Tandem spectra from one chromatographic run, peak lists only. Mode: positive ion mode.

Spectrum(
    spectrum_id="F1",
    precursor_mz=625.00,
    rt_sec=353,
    ions=[(160.0762,21),(184.1129,18),(198.1283,9),(199.1360,45),(213.1519,18),(222.1284,9),(228.1754,100),(229.1788,17),(240.1755,20),(244.2068,11)]
)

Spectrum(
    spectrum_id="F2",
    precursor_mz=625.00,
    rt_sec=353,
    ions=[(160.0761,40),(184.1130,17),(199.1360,42),(213.1514,17),(222.1287,19),(228.1753,100),(229.1783,17),(240.1758,41),(244.2066,21),(246.1313,17)]
)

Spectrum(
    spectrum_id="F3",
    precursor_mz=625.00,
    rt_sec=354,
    ions=[(114.0923,23),(117.0586,47),(160.0761,94),(199.1362,41),(207.0661,26),(222.1284,28),(228.1748,100),(240.1754,76),(244.2064,43),(246.1317,42)]
)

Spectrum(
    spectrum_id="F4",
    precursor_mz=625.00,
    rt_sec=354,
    ions=[(114.0922,25),(117.0582,50),(145.0533,26),(160.0761,100),(207.0663,28),(228.1744,60),(240.1755,79),(244.2066,56),(246.1313,39),(256.2066,30)]
)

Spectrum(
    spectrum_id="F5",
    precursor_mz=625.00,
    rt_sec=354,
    ions=[(114.0927,33),(117.0587,47),(160.0763,99),(207.0660,39),(226.1597,32),(228.1741,53),(238.1599,31),(240.1751,100),(244.2066,76),(256.2071,42)]
)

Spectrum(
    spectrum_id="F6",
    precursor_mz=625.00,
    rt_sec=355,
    ions=[(114.0923,34),(149.0236,27),(160.0763,79),(207.0655,38),(226.1594,30),(228.1740,48),(238.1595,28),(240.1753,100),(244.2065,70),(256.2063,42)]
)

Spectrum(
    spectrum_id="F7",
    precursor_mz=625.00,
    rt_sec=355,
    ions=[(114.0923,33),(149.0239,32),(160.0766,74),(207.0662,40),(228.1748,51),(240.1758,100),(244.2069,75),(252.1762,33),(256.2068,48),(557.1647,41)]
)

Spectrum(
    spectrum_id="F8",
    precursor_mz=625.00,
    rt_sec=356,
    ions=[(114.0919,34),(149.0236,33),(160.0764,72),(207.0659,39),(228.1734,51),(240.1756,100),(244.2063,75),(252.1754,38),(256.2063,48),(557.1640,74)]
)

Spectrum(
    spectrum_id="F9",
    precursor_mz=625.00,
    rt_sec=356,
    ions=[(160.0759,68),(207.0661,36),(209.0726,32),(228.1736,46),(240.1758,90),(244.2065,72),(252.1757,35),(256.2065,49),(257.1045,35),(557.1636,100)]
)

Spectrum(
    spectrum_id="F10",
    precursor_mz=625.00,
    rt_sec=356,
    ions=[(160.0760,47),(181.0774,30),(209.0714,38),(228.1742,32),(240.1758,56),(244.2067,56),(252.1755,27),(254.1913,31),(256.2067,36),(557.1636,100)]
)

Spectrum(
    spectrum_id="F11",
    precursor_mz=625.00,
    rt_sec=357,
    ions=[(160.0761,33),(181.0775,28),(209.0720,36),(240.1751,41),(244.2066,44),(254.1913,28),(256.2064,27),(257.1040,24),(557.1639,100),(558.1677,25)]
)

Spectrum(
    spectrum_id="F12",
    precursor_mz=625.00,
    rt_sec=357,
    ions=[(160.0761,33),(209.0718,35),(228.1747,28),(240.1755,42),(244.2068,42),(254.1913,27),(256.0997,33),(257.1054,39),(271.1230,30),(557.1631,100)]
)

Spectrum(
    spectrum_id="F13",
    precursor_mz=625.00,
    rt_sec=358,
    ions=[(160.0762,34),(185.1204,26),(228.1745,41),(240.1756,47),(244.2064,37),(256.1001,72),(257.1065,69),(269.1081,44),(271.1235,100),(557.1635,70)]
)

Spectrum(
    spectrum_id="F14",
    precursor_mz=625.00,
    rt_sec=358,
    ions=[(160.0761,19),(228.1751,26),(240.1754,23),(244.2068,17),(256.1003,54),(257.1067,43),(269.1082,43),(270.1137,20),(271.1235,100),(272.1262,21)]
)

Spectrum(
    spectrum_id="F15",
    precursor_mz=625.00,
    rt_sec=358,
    ions=[(160.0761,15),(228.1749,27),(240.1754,16),(255.0948,13),(256.1000,44),(257.1063,30),(269.1080,44),(270.1136,20),(271.1234,100),(272.1263,21)]
)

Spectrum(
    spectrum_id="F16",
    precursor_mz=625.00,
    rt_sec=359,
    ions=[(160.0760,16),(198.1279,15),(228.1747,38),(256.1000,41),(257.1059,24),(269.1078,43),(270.1136,19),(271.1231,100),(272.1263,21),(351.2134,19)]
)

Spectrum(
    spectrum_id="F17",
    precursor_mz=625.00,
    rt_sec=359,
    ions=[(160.0761,23),(198.1283,29),(228.1752,77),(256.0999,37),(257.1060,21),(269.1081,46),(271.1235,100),(272.1263,21),(351.2139,56),(367.1794,25)]
)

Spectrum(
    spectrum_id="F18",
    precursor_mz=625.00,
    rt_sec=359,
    ions=[(198.1279,30),(212.1438,27),(213.1507,26),(228.1749,98),(244.2063,22),(269.1077,24),(271.1232,53),(275.2009,23),(351.2136,100),(367.1794,42)]
)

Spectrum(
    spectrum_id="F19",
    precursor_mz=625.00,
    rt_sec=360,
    ions=[(91.0545,21),(105.0705,20),(212.1440,22),(213.1514,22),(228.1759,86),(229.1801,16),(275.2019,23),(351.2150,100),(352.2187,19),(367.1810,31)]
)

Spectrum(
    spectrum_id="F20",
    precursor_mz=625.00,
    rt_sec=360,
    ions=[(105.0703,19),(185.1210,21),(212.1442,30),(213.1512,27),(228.1753,97),(229.1799,18),(275.2017,25),(351.2142,100),(352.2178,20),(367.1802,39)]
)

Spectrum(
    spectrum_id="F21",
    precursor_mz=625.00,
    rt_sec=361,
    ions=[(160.0761,21),(185.1205,25),(212.1438,30),(213.1511,27),(228.1752,100),(254.1909,21),(275.2017,22),(351.2139,98),(367.1797,39),(389.2517,23)]
)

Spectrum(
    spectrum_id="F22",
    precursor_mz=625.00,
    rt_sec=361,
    ions=[(160.0759,31),(185.1203,29),(212.1439,25),(228.1752,100),(240.1755,33),(244.2068,34),(254.1915,30),(351.2142,77),(367.1801,34),(389.2513,41)]
)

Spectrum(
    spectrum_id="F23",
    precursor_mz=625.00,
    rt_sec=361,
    ions=[(160.0759,57),(185.1203,34),(228.1747,100),(240.1757,58),(244.2065,55),(252.1752,30),(254.1914,36),(256.2062,44),(351.2134,60),(389.2513,95)]
)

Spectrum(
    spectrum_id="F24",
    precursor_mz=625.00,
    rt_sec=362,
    ions=[(160.0762,46),(228.1744,48),(230.1906,27),(240.1753,43),(242.1908,23),(244.2069,52),(252.1756,27),(256.2070,40),(389.2517,100),(601.1898,55)]
)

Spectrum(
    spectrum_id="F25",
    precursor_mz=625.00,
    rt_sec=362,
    ions=[(160.0766,32),(228.1739,19),(240.1751,26),(244.2064,32),(252.1759,17),(256.2065,27),(358.1345,34),(389.2516,65),(601.1898,100),(602.1935,29)]
)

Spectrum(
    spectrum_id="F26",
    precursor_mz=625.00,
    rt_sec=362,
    ions=[(160.0758,18),(228.1742,10),(240.1755,16),(244.2065,19),(256.2069,17),(343.1233,11),(358.1339,29),(389.2514,37),(601.1893,100),(602.1938,30)]
)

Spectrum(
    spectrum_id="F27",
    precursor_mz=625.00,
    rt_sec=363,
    ions=[(160.0762,12),(222.1283,12),(240.1756,12),(244.2070,12),(256.2067,12),(343.1234,8),(358.1344,20),(389.2517,28),(601.1901,100),(602.1940,29)]
)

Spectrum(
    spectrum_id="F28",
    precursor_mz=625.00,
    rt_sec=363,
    ions=[(160.0763,9),(222.1286,16),(240.1754,10),(244.2066,8),(256.2066,8),(358.1348,11),(389.2517,21),(601.1901,100),(602.1943,30),(603.1971,7)]
)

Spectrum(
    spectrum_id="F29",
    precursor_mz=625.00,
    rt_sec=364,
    ions=[(160.0761,7),(222.1282,18),(240.1752,8),(244.2065,6),(254.1910,5),(256.2063,5),(389.2513,17),(601.1892,100),(602.1932,30),(603.1958,7)]
)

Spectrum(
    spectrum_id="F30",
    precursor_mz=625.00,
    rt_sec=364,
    ions=[(160.0764,7),(222.1283,20),(240.1754,9),(244.2067,6),(254.1914,7),(389.2513,15),(427.2666,12),(601.1896,100),(602.1931,29),(603.1959,7)]
)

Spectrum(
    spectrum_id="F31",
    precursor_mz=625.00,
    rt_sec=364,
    ions=[(160.0762,9),(210.1291,8),(222.1283,27),(240.1759,13),(244.2065,8),(254.1912,9),(389.2515,17),(427.2673,29),(601.1899,100),(602.1936,29)]
)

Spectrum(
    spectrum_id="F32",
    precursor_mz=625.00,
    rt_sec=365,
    ions=[(160.0759,16),(210.1290,15),(222.1284,53),(228.1750,15),(240.1755,25),(258.2223,16),(389.2519,29),(427.2673,64),(601.1901,100),(602.1943,29)]
)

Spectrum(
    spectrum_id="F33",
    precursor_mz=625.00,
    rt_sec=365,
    ions=[(160.0763,24),(210.1291,22),(222.1285,100),(228.1747,30),(240.1757,34),(244.2065,22),(258.2226,25),(389.2516,37),(427.2674,74),(601.1901,58)]
)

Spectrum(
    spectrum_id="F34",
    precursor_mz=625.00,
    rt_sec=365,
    ions=[(160.0766,20),(207.1046,20),(222.1284,100),(223.1319,20),(228.1747,23),(240.1753,28),(244.2066,20),(258.2223,18),(389.2514,25),(427.2672,32)]
)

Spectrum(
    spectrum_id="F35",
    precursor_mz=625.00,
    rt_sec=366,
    ions=[(160.0764,18),(207.1044,20),(222.1283,100),(223.1317,18),(228.1745,20),(240.1754,32),(242.1909,15),(244.2065,20),(256.2065,18),(389.2513,18)]
)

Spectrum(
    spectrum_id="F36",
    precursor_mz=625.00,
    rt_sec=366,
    ions=[(160.0761,24),(207.1045,20),(222.1284,100),(223.1316,18),(228.1744,23),(240.1756,58),(242.1904,21),(244.2060,24),(256.2068,24),(258.2219,20)]
)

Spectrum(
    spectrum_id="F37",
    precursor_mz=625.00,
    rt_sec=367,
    ions=[(160.0760,35),(222.1280,84),(226.1593,30),(228.1741,31),(240.1753,100),(241.1786,21),(242.1905,29),(244.2063,31),(256.2066,35),(258.2219,31)]
)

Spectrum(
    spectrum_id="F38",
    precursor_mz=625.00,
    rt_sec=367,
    ions=[(160.0763,35),(222.1283,39),(226.1594,33),(228.1740,26),(240.1756,100),(241.1790,20),(242.1907,25),(244.2064,26),(256.2067,37),(258.2223,29)]
)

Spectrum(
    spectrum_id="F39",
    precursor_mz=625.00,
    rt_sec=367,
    ions=[(160.0759,37),(226.1595,41),(228.1737,26),(240.1756,100),(242.1905,30),(244.2061,26),(254.1923,19),(256.2070,40),(258.2225,31),(427.2687,20)]
)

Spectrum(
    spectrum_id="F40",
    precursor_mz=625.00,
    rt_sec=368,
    ions=[(160.0761,45),(226.1595,44),(228.1742,25),(240.1754,100),(242.1910,38),(244.2063,31),(256.2065,44),(258.2219,34),(386.1295,29),(506.3567,26)]
)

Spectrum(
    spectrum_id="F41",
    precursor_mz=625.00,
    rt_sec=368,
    ions=[(160.0761,53),(226.1598,39),(240.1756,100),(242.1914,47),(244.2062,29),(254.1917,29),(256.2059,37),(258.2224,35),(386.1295,33),(506.3567,34)]
)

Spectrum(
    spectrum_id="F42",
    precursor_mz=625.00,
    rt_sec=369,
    ions=[(160.0759,52),(226.1594,30),(240.1754,100),(242.1907,47),(244.2056,26),(254.1917,27),(256.2063,32),(258.2222,33),(386.1284,23),(506.3561,25)]
)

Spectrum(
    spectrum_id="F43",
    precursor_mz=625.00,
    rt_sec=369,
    ions=[(160.0762,52),(210.1298,19),(226.1594,25),(240.1753,100),(241.1787,20),(242.1903,44),(244.2060,23),(254.1917,24),(256.2069,29),(258.2220,34)]
)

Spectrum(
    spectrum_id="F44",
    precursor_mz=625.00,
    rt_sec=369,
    ions=[(160.0762,60),(213.1517,21),(226.1591,25),(240.1754,100),(242.1908,58),(244.2059,25),(252.1756,20),(254.1916,25),(256.2060,30),(258.2222,39)]
)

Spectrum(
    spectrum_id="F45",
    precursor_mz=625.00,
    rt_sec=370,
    ions=[(160.0761,72),(213.1517,38),(226.1592,35),(240.1752,87),(242.1910,100),(244.2061,29),(254.1921,32),(256.2061,32),(258.2218,46),(619.4401,32)]
)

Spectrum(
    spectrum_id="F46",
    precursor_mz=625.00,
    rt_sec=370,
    ions=[(160.0761,57),(213.1515,42),(226.1598,35),(240.1752,58),(242.1909,100),(244.2062,26),(254.1926,27),(256.2067,28),(258.2219,41),(619.4409,38)]
)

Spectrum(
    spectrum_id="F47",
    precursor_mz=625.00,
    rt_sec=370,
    ions=[(160.0763,59),(213.1519,38),(226.1593,41),(240.1752,54),(242.1911,100),(244.2065,28),(254.1921,36),(256.2064,32),(258.2224,51),(619.4405,38)]
)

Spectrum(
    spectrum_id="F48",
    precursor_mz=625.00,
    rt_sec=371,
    ions=[(160.0766,74),(213.1509,31),(226.1601,51),(240.1759,73),(242.1912,100),(244.2068,36),(254.1923,58),(256.2064,42),(258.2224,88),(619.4420,36)]
)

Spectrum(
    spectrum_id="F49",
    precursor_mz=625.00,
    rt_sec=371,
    ions=[(160.0763,78),(226.1596,39),(228.1740,41),(240.1756,74),(242.1912,87),(244.2066,36),(254.1916,66),(256.2064,44),(258.2224,100),(270.2224,32)]
)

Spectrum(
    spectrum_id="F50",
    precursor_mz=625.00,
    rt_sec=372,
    ions=[(160.0764,75),(226.1597,43),(228.1743,50),(240.1754,74),(242.1913,83),(244.2066,37),(252.1762,33),(254.1917,57),(256.2067,44),(258.2227,100)]
)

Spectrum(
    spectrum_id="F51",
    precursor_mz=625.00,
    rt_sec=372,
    ions=[(160.0763,77),(226.1598,39),(228.1745,59),(240.1756,78),(242.1912,75),(244.2066,41),(252.1756,35),(254.1918,46),(256.2068,44),(258.2224,100)]
)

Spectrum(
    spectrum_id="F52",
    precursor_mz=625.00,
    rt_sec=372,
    ions=[(160.0761,82),(226.1594,40),(228.1747,53),(240.1755,83),(242.1906,76),(244.2062,43),(254.1923,43),(256.2066,49),(258.2226,100),(360.1493,42)]
)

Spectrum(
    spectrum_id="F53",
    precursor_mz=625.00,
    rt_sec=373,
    ions=[(160.0765,95),(228.1748,52),(240.1753,88),(242.1910,86),(244.2070,49),(254.1920,43),(256.2071,52),(258.2225,100),(270.2224,54),(360.1497,46)]
)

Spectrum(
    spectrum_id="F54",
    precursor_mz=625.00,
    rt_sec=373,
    ions=[(160.0763,92),(228.1740,48),(240.1753,81),(242.1910,80),(244.2067,48),(252.1754,52),(254.1914,48),(256.2067,54),(258.2221,100),(270.2221,71)]
)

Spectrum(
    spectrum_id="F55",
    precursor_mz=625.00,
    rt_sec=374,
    ions=[(160.0765,89),(240.1760,73),(242.1909,63),(244.2065,43),(252.1754,54),(254.1917,54),(256.2065,50),(258.2224,100),(270.2222,74),(615.2426,39)]
)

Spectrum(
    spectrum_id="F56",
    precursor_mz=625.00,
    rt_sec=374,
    ions=[(160.0761,79),(228.1751,41),(238.1602,67),(240.1756,69),(242.1908,48),(252.1760,57),(254.1917,53),(256.2064,44),(258.2225,100),(270.2222,69)]
)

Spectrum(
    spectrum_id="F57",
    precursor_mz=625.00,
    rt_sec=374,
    ions=[(160.0763,57),(222.1283,46),(228.1749,49),(238.1599,100),(240.1754,55),(242.1910,41),(252.1756,49),(254.1915,40),(258.2225,85),(270.2223,47)]
)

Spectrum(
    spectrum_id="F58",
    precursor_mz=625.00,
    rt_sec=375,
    ions=[(160.0761,43),(199.1355,42),(222.1282,70),(228.1750,62),(238.1597,100),(240.1755,43),(242.1914,41),(252.1753,45),(258.2222,66),(262.1080,51)]
)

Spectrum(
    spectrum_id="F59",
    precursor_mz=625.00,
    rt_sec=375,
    ions=[(199.1356,45),(222.1285,100),(228.1748,63),(238.1597,77),(240.1750,46),(242.1909,46),(252.1749,40),(258.2222,56),(262.1081,88),(387.1502,36)]
)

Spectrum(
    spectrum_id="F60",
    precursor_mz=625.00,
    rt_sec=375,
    ions=[(199.1360,28),(222.1284,100),(228.1749,42),(238.1597,41),(240.1750,42),(242.1909,37),(252.1758,28),(257.1071,31),(258.2223,40),(262.1082,96)]
)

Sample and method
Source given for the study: cover crops
Preparation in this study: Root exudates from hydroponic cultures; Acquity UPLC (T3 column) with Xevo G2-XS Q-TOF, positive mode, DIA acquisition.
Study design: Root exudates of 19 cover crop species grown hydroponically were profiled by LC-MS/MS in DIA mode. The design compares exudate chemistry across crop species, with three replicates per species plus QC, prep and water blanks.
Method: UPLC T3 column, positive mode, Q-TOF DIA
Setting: hydroponic
Material: root exudate
Title: CoverCrop RootExudates LCMS/MS DIA
Keywords: cover crops, root exudates
